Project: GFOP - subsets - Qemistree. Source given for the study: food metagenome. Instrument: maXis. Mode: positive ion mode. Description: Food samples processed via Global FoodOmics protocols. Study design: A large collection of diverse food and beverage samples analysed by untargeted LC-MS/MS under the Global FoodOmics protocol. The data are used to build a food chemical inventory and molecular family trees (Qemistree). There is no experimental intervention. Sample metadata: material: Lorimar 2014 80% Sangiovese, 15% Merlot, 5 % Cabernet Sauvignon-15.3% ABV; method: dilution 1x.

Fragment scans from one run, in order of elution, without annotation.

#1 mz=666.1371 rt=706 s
strong (>30%): 337.1004 365.1331 467.3006 495.2646 222.9764 438.2966

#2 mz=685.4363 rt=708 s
strong (>30%): 685.4361

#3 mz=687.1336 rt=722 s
strong (>30%): 687.1354
medium (5-30%): 685.4354 337.1035
weak (<5%): 563.3596 683.4265 621.4251

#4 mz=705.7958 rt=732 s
strong (>30%): 365.1354 705.7971
medium (5-30%): 366.1382 337.1075

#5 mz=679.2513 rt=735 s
strong (>30%): 365.1360 337.1048
medium (5-30%): 366.1398 338.1081
weak (<5%): 367.1416

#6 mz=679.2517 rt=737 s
strong (>30%): 365.1366 337.1047
medium (5-30%): 366.1397 338.1075

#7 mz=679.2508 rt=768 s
strong (>30%): 365.1362 337.1052
medium (5-30%): 366.1396 338.1075

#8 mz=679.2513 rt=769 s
strong (>30%): 365.1359 337.1051
medium (5-30%): 366.1386 338.1078
weak (<5%): 367.1417

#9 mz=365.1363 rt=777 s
strong (>30%): 365.1350
medium (5-30%): 243.0975
weak (<5%): 158.9638 163.0776 226.9554

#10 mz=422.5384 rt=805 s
strong (>30%): 149.0115 131.0020
medium (5-30%): 167.0208 290.9267 413.9760 98.9743 180.9893 415.9710 112.9915 377.0198 105.0329 393.9728

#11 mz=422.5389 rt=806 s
strong (>30%): 131.0020 149.0116 167.0227
medium (5-30%): 393.9737 287.9477 112.9902 180.9855 82.9823 414.9672

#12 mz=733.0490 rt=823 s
strong (>30%): 622.0283 644.0091 377.0187 149.0135 131.0009
medium (5-30%): 167.0224 602.0243

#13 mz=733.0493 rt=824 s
strong (>30%): 622.0297 377.0155 149.0136
medium (5-30%): 644.0110 131.0016 602.0173 167.0191 697.9995 641.0040 623.0340
